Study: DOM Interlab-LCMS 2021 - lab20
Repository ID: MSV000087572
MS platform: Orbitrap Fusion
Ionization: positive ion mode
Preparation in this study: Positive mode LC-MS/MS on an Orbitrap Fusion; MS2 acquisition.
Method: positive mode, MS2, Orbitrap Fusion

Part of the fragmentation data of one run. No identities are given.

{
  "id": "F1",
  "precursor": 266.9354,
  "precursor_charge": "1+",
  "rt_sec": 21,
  "Mz": [133.0996, 139.0051, 141.0206, 147.1149, 148.0294, 148.0354, 156.8878, 157.0148, 159.0309, 161.0940, 166.9994, 174.8986, 177.0417, 185.0098, 189.0885, 192.9088, 202.8930, 203.0202, 208.0253, 210.9191, 220.9033, 221.0305, 226.0357, 238.9139, 243.9191, 244.0459, 249.1451],
  "relInt": [12, 13, 127, 10, 11, 24, 17, 11, 144, 13, 38, 44, 29, 427, 12, 131, 63, 999, 15, 84, 340, 326, 64, 73, 19, 13, 11]
}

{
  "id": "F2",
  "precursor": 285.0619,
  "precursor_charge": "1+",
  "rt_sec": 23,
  "Mz": [121.0994, 133.0993, 141.0205, 159.0310, 165.0889, 174.8983, 184.8825, 185.0099, 189.9016, 192.9087, 193.0473, 193.0838, 202.8930, 203.0201, 207.0982, 210.8808, 210.9194, 211.1078, 220.9034, 221.0304, 228.8915, 233.8967, 235.0934, 235.2037, 238.8756, 238.9134, 239.0565, 243.9190, 256.8877, 257.0668, 261.8909, 269.2676, 271.2243, 273.1301, 280.0834, 285.0609],
  "relInt": [29, 31, 119, 143, 56, 93, 55, 429, 57, 316, 51, 89, 225, 731, 61, 117, 102, 52, 999, 154, 58, 289, 53, 75, 226, 147, 93, 195, 48, 295, 214, 45, 75, 48, 57, 253]
}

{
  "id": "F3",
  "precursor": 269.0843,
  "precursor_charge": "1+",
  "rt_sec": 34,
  "Mz": [138.9915, 143.0535, 148.9758, 161.0631, 166.9859, 171.0481, 176.9300, 176.9700, 184.9538, 187.0429, 189.0576, 192.9833, 193.9596, 193.9844, 194.9405, 194.9809, 195.0832, 197.0999, 203.9680, 204.9251, 204.9646, 205.0531, 213.0936, 215.0375, 221.9791, 222.9354, 222.9749, 223.0784, 227.9415, 229.9517, 232.9243, 233.0466, 241.0892, 245.9905, 259.0994, 269.0834],
  "relInt": [22, 62, 16, 34, 36, 61, 19, 26, 21, 137, 16, 15, 28, 24, 18, 166, 31, 48, 19, 54, 155, 124, 20, 65, 114, 42, 999, 21, 17, 19, 15, 32, 107, 62, 41, 212]
}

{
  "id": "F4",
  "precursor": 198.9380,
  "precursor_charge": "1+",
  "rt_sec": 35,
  "Mz": [120.0221, 125.0010, 127.0054, 130.0067, 130.0153, 134.9853, 134.9975, 139.0737, 148.0166, 148.0288, 148.0359, 148.0428, 148.0493, 148.0558, 153.0078, 153.0310, 156.0999, 158.0009, 167.0685, 176.0113],
  "relInt": [12, 999, 11, 44, 131, 17, 71, 26, 58, 11, 37, 20, 16, 12, 36, 10, 22, 480, 10, 329]
}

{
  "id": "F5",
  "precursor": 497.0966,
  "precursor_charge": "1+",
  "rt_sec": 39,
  "Mz": [277.0860, 335.0910, 363.0288, 365.1010, 377.0994, 379.1158, 439.1370, 461.1055],
  "relInt": [65, 14, 146, 11, 11, 11, 999, 19]
}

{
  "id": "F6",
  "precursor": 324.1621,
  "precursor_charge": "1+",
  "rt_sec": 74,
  "Mz": [126.0533, 127.0375, 128.0688, 130.0846, 131.0688, 136.0738, 144.0635, 144.1000, 146.0794, 148.0951, 158.0789, 160.0946, 161.1263, 162.0742, 168.0635, 172.0954, 178.0843, 181.0465, 183.0627, 204.9774, 206.1367, 217.0931, 224.0893, 238.1038, 246.1082, 256.1149, 260.1090, 274.1251, 288.1403, 292.0976, 292.1356, 306.1125, 306.1306, 306.1505, 307.1252, 324.1594],
  "relInt": [48, 64, 130, 448, 53, 105, 62, 82, 999, 46, 70, 80, 50, 198, 45, 53, 54, 73, 51, 51, 57, 45, 69, 49, 45, 96, 49, 318, 94, 46, 809, 72, 66, 414, 67, 669]
}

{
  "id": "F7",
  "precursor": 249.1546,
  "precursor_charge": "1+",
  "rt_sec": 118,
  "Mz": [138.0896, 157.0667, 161.0939, 161.1056, 162.0892, 163.0847, 175.0844, 176.1046, 185.0096, 185.0615, 186.0893, 186.1258, 188.0925, 188.1049, 188.1407, 189.0635, 189.1000, 190.1201, 201.0634, 202.1201, 203.0791, 203.1152, 203.1518, 204.0993, 205.0943, 205.1311, 207.1100, 208.1306, 214.1199, 217.0946, 221.0894, 231.0731, 231.1101, 231.1462, 232.0936, 249.1539],
  "relInt": [11, 8, 8, 6, 8, 14, 8, 9, 7, 12, 9, 18, 13, 9, 20, 13, 53, 6, 9, 11, 11, 61, 8, 8, 9, 32, 13, 8, 35, 85, 8, 14, 86, 286, 9, 999]
}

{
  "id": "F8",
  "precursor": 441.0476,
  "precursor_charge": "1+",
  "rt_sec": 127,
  "Mz": [168.0636, 196.0945, 198.0737, 211.0689, 213.0843, 217.0920, 223.1052, 226.0685, 226.0922, 227.1000, 230.0996, 237.0841, 237.1206, 239.0999, 240.0839, 241.1154, 251.0998, 253.1153, 254.1231, 255.1311, 257.1103, 258.0942, 265.1152, 267.1308, 268.1023, 271.0896, 283.1256, 285.1411, 297.1411, 299.1203, 313.1358, 314.1436, 426.0238, 441.0471],
  "relInt": [7, 6, 6, 10, 6, 8, 17, 17, 6, 13, 5, 9, 8, 8, 7, 13, 11, 16, 7, 7, 5, 17, 10, 14, 8, 17, 311, 165, 18, 29, 55, 20, 11, 999]
}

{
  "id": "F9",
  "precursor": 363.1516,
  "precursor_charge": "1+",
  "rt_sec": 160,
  "Mz": [191.0789, 229.0944, 230.1023, 243.0405, 243.1101, 257.0891, 271.1047, 281.0888, 299.0997, 303.0615, 303.1303, 305.1534, 313.1147, 316.1016, 331.1249, 345.1416, 363.1534],
  "relInt": [12, 42, 18, 15, 13, 53, 26, 29, 20, 31, 329, 57, 20, 27, 999, 21, 834]
}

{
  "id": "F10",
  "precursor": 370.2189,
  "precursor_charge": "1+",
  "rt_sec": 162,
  "Mz": [148.0318, 148.0391, 195.1102, 232.0936, 239.0524, 246.0732, 246.1094, 247.0939, 260.0887, 274.1035, 278.0986, 282.1668, 292.0771, 292.1142, 306.0941, 306.1280, 307.1139, 310.1242, 310.1612, 320.0721, 320.1082, 324.1040, 324.1391, 334.1234, 334.1618, 335.1068, 335.1459, 338.0823, 338.1181, 338.1576, 352.0970, 352.1333, 352.1697, 352.2057, 353.1198, 370.2184],
  "relInt": [19, 23, 20, 20, 16, 19, 21, 16, 17, 23, 27, 34, 25, 36, 17, 25, 19, 22, 20, 36, 32, 26, 25, 28, 18, 32, 19, 37, 51, 18, 52, 85, 68, 45, 26, 999]
}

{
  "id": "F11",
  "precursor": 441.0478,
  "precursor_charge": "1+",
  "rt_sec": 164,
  "Mz": [168.0636, 196.0942, 211.0686, 213.0844, 217.0923, 223.1050, 226.0683, 227.1001, 227.1361, 237.0838, 237.1204, 239.0993, 240.0840, 241.1154, 251.0998, 253.1151, 254.1233, 255.1311, 257.1102, 258.0940, 265.1154, 267.1305, 268.1024, 271.0895, 283.1255, 285.1411, 297.1412, 299.1203, 313.1357, 314.1434, 405.1150, 409.1188, 423.1319, 423.1709, 426.0242, 441.0468],
  "relInt": [6, 6, 9, 7, 8, 18, 19, 10, 7, 9, 9, 9, 6, 14, 11, 16, 6, 7, 6, 17, 10, 15, 8, 19, 286, 162, 14, 33, 59, 20, 6, 6, 10, 6, 9, 999]
}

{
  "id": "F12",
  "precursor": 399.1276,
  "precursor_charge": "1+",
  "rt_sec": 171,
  "Mz": [163.0733, 189.0886, 201.0883, 203.1039, 205.0834, 217.0831, 219.0988, 229.0833, 231.0989, 233.0776, 247.0933, 257.0776, 257.1143, 261.1083, 275.0875, 285.0722, 285.1082, 289.1033, 297.0599, 303.0817, 317.0954, 317.1350, 321.0903, 323.1123, 335.1061, 349.0889, 353.1195, 363.1010, 367.1008, 367.1450, 381.1146, 381.1248, 381.1602, 382.1075, 382.1454, 399.1271],
  "relInt": [12, 13, 12, 13, 13, 12, 12, 14, 13, 13, 15, 15, 12, 14, 19, 13, 12, 12, 26, 24, 15, 12, 20, 13, 26, 15, 12, 29, 119, 28, 23, 18, 38, 16, 21, 999]
}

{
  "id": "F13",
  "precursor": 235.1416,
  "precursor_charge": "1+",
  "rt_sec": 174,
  "Mz": [133.0630, 133.0995, 145.0994, 146.0821, 147.0533, 147.0786, 147.0898, 148.0263, 148.0326, 148.0398, 148.0465, 160.0976, 161.0576, 161.0939, 161.1055, 162.0528, 175.0479, 175.0733, 175.0847, 175.1094, 175.1207, 179.1043, 188.0919, 189.0634, 189.0887, 193.0581, 193.0950, 202.1077, 203.0790, 203.1153, 217.0580, 217.0829, 217.0943, 217.1197, 217.1306, 235.1395],
  "relInt": [25, 22, 23, 66, 29, 49, 40, 22, 36, 34, 25, 23, 30, 41, 37, 33, 45, 73, 46, 27, 176, 37, 65, 78, 48, 49, 26, 63, 37, 981, 40, 33, 49, 28, 191, 999]
}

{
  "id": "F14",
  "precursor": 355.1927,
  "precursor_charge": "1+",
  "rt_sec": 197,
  "Mz": [133.0843, 161.0786, 161.0939, 163.0733, 175.0735, 189.0888, 203.0674, 203.1046, 205.0838, 213.0888, 217.0834, 221.0780, 231.0986, 245.0775, 245.1139, 249.1082, 259.0924, 263.1009, 273.1078, 277.1035, 277.1182, 278.0980, 291.1193, 295.1281, 305.1108, 306.0941, 310.1236, 319.1112, 323.1215, 323.1549, 337.0879, 337.1255, 337.1375, 337.1757, 338.1186, 341.1306],
  "relInt": [259, 124, 131, 135, 160, 220, 177, 164, 136, 139, 224, 124, 288, 159, 160, 193, 229, 165, 160, 195, 154, 146, 165, 200, 166, 129, 178, 175, 682, 324, 152, 168, 325, 134, 246, 999]
}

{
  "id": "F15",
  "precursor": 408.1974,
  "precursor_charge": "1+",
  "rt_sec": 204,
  "Mz": [182.0193, 250.0810, 270.1095, 284.1253, 285.1097, 288.1199, 302.0969, 305.1285, 312.1200, 316.0779, 316.1155, 330.0952, 330.1310, 344.1108, 344.1476, 348.1050, 348.1418, 358.0880, 358.1227, 362.1175, 362.1569, 363.1518, 364.2018, 367.0945, 367.1349, 372.1429, 372.1773, 376.0987, 376.1392, 376.1757, 390.1165, 390.1539, 390.1885, 390.2238, 391.1454, 408.1974],
  "relInt": [48, 140, 16, 16, 14, 15, 22, 19, 16, 14, 21, 17, 35, 18, 17, 20, 25, 18, 34, 24, 25, 15, 31, 21, 27, 16, 16, 31, 66, 18, 50, 82, 56, 23, 29, 999]
}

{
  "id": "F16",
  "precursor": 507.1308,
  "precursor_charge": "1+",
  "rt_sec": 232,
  "Mz": [148.0377, 199.1456, 227.1403, 244.1665, 372.0767, 383.1102, 383.1467, 393.1294, 397.1257, 401.1222, 411.1057, 411.1425, 415.1419, 429.1191, 429.1555, 439.1354, 443.1359, 443.1677, 447.1296, 447.1684, 457.1115, 457.1522, 461.1436, 461.1836, 466.1333, 466.1687, 471.1250, 471.1639, 475.1259, 475.1656, 475.2024, 489.1374, 489.1783, 489.2164, 490.1725, 507.1333],
  "relInt": [28, 75, 55, 48, 25, 28, 29, 23, 20, 25, 29, 24, 31, 34, 43, 27, 39, 29, 22, 42, 44, 76, 25, 21, 28, 25, 23, 53, 58, 142, 35, 77, 133, 34, 23, 999]
}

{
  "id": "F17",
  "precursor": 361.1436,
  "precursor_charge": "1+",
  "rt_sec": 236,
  "Mz": [146.1157, 147.0783, 178.0476, 184.0580, 185.0938, 187.0729, 195.1143, 197.0932, 199.1090, 201.0887, 209.0933, 211.1086, 213.0880, 213.1247, 227.1039, 229.1196, 239.1037, 241.0829, 241.1188, 255.0977, 255.1349, 269.1114, 273.1086, 283.0909, 283.1298, 297.1444, 301.1022, 301.1157, 315.1176, 315.1524, 320.1458, 329.1086, 329.1485, 343.1244, 343.1508, 361.1422],
  "relInt": [12, 10, 22, 10, 12, 10, 10, 13, 12, 10, 10, 12, 11, 11, 23, 10, 13, 13, 16, 16, 11, 14, 13, 15, 12, 16, 12, 15, 15, 16, 12, 34, 27, 27, 25, 999]
}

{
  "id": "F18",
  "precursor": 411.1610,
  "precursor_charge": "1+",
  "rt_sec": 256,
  "Mz": [198.1099, 213.0882, 227.1038, 231.0985, 241.1191, 243.0983, 245.1141, 255.0984, 259.0928, 269.1139, 273.1082, 287.0871, 287.1239, 297.1086, 301.1023, 301.1392, 305.0963, 315.0826, 315.1183, 319.1144, 329.1331, 333.0923, 333.1273, 343.1130, 347.1421, 351.1004, 351.1406, 361.1214, 365.1175, 365.1529, 375.1384, 379.0983, 379.1441, 393.1138, 393.1517, 411.1590],
  "relInt": [272, 211, 230, 219, 186, 209, 236, 291, 312, 268, 356, 231, 352, 241, 371, 208, 252, 194, 494, 223, 232, 269, 456, 257, 293, 201, 249, 448, 221, 214, 323, 249, 619, 251, 494, 999]
}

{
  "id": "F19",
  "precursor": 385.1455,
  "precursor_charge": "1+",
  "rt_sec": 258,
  "Mz": [159.0784, 173.0941, 177.0892, 189.0888, 201.0884, 203.1043, 205.0835, 215.1040, 219.0990, 227.1011, 229.0832, 231.0989, 233.0780, 233.1143, 243.0986, 245.1143, 247.0935, 257.0779, 261.1089, 265.1035, 271.0931, 275.0880, 275.1241, 279.1194, 289.1036, 293.0976, 303.0822, 307.1133, 317.0987, 321.1280, 325.1223, 335.1075, 349.1236, 353.1169, 367.1319, 385.1411],
  "relInt": [266, 309, 300, 331, 400, 277, 354, 357, 418, 290, 482, 274, 302, 326, 480, 274, 582, 346, 560, 278, 274, 617, 379, 325, 642, 395, 253, 699, 376, 403, 349, 690, 276, 459, 416, 999]
}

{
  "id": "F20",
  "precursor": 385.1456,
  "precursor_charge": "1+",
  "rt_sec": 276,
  "Mz": [173.0940, 187.0731, 189.0887, 201.0886, 203.1040, 205.0832, 215.1040, 217.0832, 219.0988, 229.0832, 233.0779, 233.1142, 243.0985, 247.0935, 257.0776, 261.1090, 265.1039, 271.0933, 275.0882, 275.1242, 279.1194, 289.1036, 289.1403, 293.0966, 307.1132, 317.0983, 317.1346, 321.1284, 325.1219, 335.1078, 339.1388, 349.1237, 349.1597, 353.1153, 367.1327, 385.1413],
  "relInt": [286, 332, 303, 532, 320, 347, 355, 293, 540, 487, 397, 338, 369, 800, 400, 691, 397, 302, 720, 402, 417, 841, 391, 471, 999, 424, 287, 465, 376, 721, 354, 306, 291, 493, 552, 694]
}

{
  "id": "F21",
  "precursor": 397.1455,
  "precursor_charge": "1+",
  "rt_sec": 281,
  "Mz": [201.0885, 203.1039, 213.0884, 215.1039, 217.0832, 227.1037, 231.0989, 241.0829, 241.1191, 245.0779, 245.1141, 259.0931, 259.1292, 273.1087, 277.1029, 287.0873, 287.1239, 291.1186, 301.1035, 301.1396, 305.0964, 305.1323, 319.1132, 319.1480, 329.0982, 333.1273, 337.1221, 347.1076, 347.1436, 351.1385, 361.1234, 361.1607, 365.1161, 379.1337, 379.1701, 397.1420],
  "relInt": [154, 160, 223, 172, 212, 168, 261, 207, 151, 198, 223, 392, 174, 346, 243, 285, 206, 240, 293, 252, 251, 151, 467, 172, 165, 224, 233, 331, 172, 184, 160, 180, 386, 387, 204, 999]
}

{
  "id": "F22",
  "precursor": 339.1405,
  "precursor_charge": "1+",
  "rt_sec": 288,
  "Mz": [145.0995, 157.0991, 159.0784, 161.0940, 163.0734, 173.0939, 177.0888, 187.0731, 187.1093, 189.0884, 191.0681, 191.1042, 201.0885, 203.1042, 205.0835, 205.1196, 215.1040, 217.1194, 219.0990, 229.0832, 233.0782, 233.1144, 243.0985, 247.0931, 261.1087, 265.1036, 275.1240, 279.0831, 279.1181, 289.1031, 293.1345, 303.1191, 303.1553, 307.1110, 321.1284, 339.1371],
  "relInt": [122, 129, 168, 125, 117, 245, 117, 175, 164, 122, 122, 203, 315, 130, 217, 146, 291, 117, 303, 176, 168, 285, 240, 295, 462, 130, 211, 130, 294, 240, 210, 125, 121, 269, 302, 999]
}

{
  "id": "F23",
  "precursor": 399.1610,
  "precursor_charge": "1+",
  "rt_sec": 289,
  "Mz": [201.0885, 215.1039, 217.0831, 219.0988, 229.0830, 231.0988, 233.0780, 233.1145, 243.0985, 247.0933, 257.1138, 261.0732, 261.1089, 271.0931, 275.0880, 275.1246, 279.1194, 285.1087, 289.1035, 293.0977, 303.1189, 307.0770, 307.1130, 317.0984, 321.0934, 321.1290, 331.1135, 335.1072, 335.1434, 339.1406, 349.0875, 349.1237, 363.1390, 367.1336, 381.1481, 399.1573],
  "relInt": [487, 462, 366, 378, 476, 344, 460, 392, 652, 466, 464, 337, 739, 532, 459, 625, 335, 415, 811, 456, 958, 344, 588, 458, 522, 881, 574, 371, 358, 370, 421, 999, 548, 463, 522, 972]
}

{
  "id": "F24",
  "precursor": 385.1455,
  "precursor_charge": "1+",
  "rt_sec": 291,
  "Mz": [177.0890, 187.0730, 191.0679, 201.0883, 203.1042, 205.0835, 215.0676, 215.1040, 219.0990, 229.0832, 231.0988, 233.0779, 233.1145, 243.0984, 247.0935, 257.0777, 261.0727, 261.1089, 265.1037, 275.0882, 275.1244, 279.1190, 289.1035, 289.1403, 293.0983, 303.0828, 307.1136, 317.0988, 317.1347, 321.0919, 321.1285, 325.1222, 335.1079, 353.1172, 367.1338, 385.1423],
  "relInt": [315, 325, 293, 411, 362, 420, 339, 316, 519, 499, 363, 369, 358, 348, 723, 320, 341, 588, 372, 777, 331, 429, 715, 343, 558, 312, 999, 343, 337, 344, 526, 512, 761, 704, 468, 563]
}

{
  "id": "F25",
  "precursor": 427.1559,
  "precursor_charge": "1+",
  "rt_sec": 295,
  "Mz": [229.0833, 231.0991, 243.0985, 245.1145, 257.0779, 257.1140, 261.1087, 271.0931, 275.0882, 285.1092, 289.1033, 299.0881, 299.1243, 303.1189, 307.1135, 317.0981, 317.1338, 321.1290, 331.1137, 331.1492, 335.1078, 345.0930, 345.1296, 349.1234, 359.1082, 359.1447, 363.1031, 363.1380, 367.1324, 377.1181, 377.1544, 381.1495, 391.1352, 395.1287, 409.1436, 427.1516],
  "relInt": [224, 206, 292, 193, 225, 258, 246, 304, 240, 269, 430, 293, 213, 396, 208, 418, 251, 230, 392, 267, 357, 224, 219, 601, 270, 260, 195, 225, 269, 536, 246, 209, 246, 483, 333, 999]
}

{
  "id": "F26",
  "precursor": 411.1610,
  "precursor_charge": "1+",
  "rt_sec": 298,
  "Mz": [213.0883, 227.1037, 229.1194, 231.0989, 241.0829, 241.1193, 245.1142, 255.0983, 259.0930, 259.1294, 269.1140, 273.1088, 283.0928, 287.0873, 287.1243, 291.1187, 301.1032, 301.1396, 305.0976, 305.1344, 315.1188, 319.1125, 329.1345, 333.0943, 333.1288, 343.1136, 347.1068, 347.1440, 351.1384, 361.1236, 365.1551, 375.1390, 379.1322, 393.1494, 393.1881, 411.1576],
  "relInt": [195, 208, 163, 252, 168, 168, 265, 274, 198, 153, 185, 371, 161, 179, 371, 198, 339, 153, 197, 189, 431, 286, 168, 176, 501, 262, 189, 217, 269, 515, 185, 214, 425, 382, 153, 999]
}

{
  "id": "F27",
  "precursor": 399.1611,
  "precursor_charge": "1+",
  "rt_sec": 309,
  "Mz": [173.0940, 201.0886, 203.1041, 205.0834, 215.1040, 217.0836, 219.0987, 229.0831, 233.0779, 233.1143, 243.0985, 247.0934, 257.0775, 257.1141, 261.0728, 261.1089, 271.0930, 275.0881, 275.1243, 279.1190, 289.1033, 289.1396, 293.1343, 303.1190, 307.1125, 317.0979, 321.0934, 321.1289, 331.1137, 335.1062, 339.1375, 349.0878, 349.1234, 367.1327, 381.1482, 399.1571],
  "relInt": [352, 418, 346, 339, 488, 350, 461, 442, 386, 420, 657, 493, 330, 370, 375, 822, 502, 421, 614, 382, 839, 349, 410, 804, 623, 392, 374, 999, 472, 371, 354, 329, 941, 466, 517, 739]
}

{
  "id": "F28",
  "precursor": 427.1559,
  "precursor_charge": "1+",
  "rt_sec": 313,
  "Mz": [229.0830, 243.0987, 247.0938, 257.0777, 257.1144, 261.1094, 271.0932, 273.1089, 275.0880, 275.1245, 285.1092, 289.1037, 299.0880, 299.1244, 303.0828, 303.1188, 307.1129, 317.0984, 317.1340, 321.1283, 331.1137, 331.1497, 335.1081, 345.0924, 349.1235, 359.1073, 359.1448, 363.1026, 363.1393, 367.1329, 377.1183, 377.1547, 381.1491, 395.1283, 409.1421, 427.1521],
  "relInt": [338, 413, 328, 320, 275, 376, 556, 293, 340, 277, 347, 674, 344, 311, 294, 534, 357, 636, 400, 348, 659, 443, 594, 352, 888, 301, 290, 363, 349, 446, 777, 391, 354, 621, 430, 999]
}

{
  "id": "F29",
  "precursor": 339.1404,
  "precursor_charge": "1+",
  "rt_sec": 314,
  "Mz": [145.0995, 159.0785, 161.0941, 163.0735, 173.0940, 177.0890, 187.0732, 187.1094, 191.1043, 201.0885, 205.0835, 205.1199, 215.1040, 217.1196, 219.0990, 229.0831, 233.0783, 233.1146, 243.0988, 243.1351, 247.0933, 247.1299, 261.1089, 261.1450, 265.1036, 275.0875, 275.1239, 279.1192, 289.1030, 289.1396, 293.1347, 307.1122, 321.1286, 321.1649, 321.2219, 339.1378],
  "relInt": [120, 130, 96, 97, 187, 132, 138, 142, 144, 262, 176, 120, 199, 95, 227, 189, 115, 247, 158, 94, 242, 108, 318, 108, 102, 102, 124, 263, 202, 111, 157, 217, 199, 141, 252, 999]
}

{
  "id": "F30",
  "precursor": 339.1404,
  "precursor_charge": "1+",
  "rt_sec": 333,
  "Mz": [145.0995, 159.0784, 173.0939, 175.1095, 177.0888, 187.0731, 187.1096, 189.0887, 191.1043, 201.0885, 203.1044, 205.0836, 205.1197, 215.1041, 219.0989, 229.0831, 229.1195, 233.1144, 243.0986, 243.1349, 247.0932, 247.1294, 261.1088, 261.1451, 265.1035, 275.0877, 275.1241, 279.1183, 289.1031, 289.1397, 293.1340, 303.1554, 307.1121, 321.1289, 321.1647, 339.1372],
  "relInt": [142, 212, 293, 117, 179, 153, 176, 122, 228, 358, 125, 210, 172, 228, 343, 238, 147, 297, 188, 136, 370, 119, 438, 181, 168, 135, 169, 341, 219, 153, 180, 137, 336, 241, 266, 999]
}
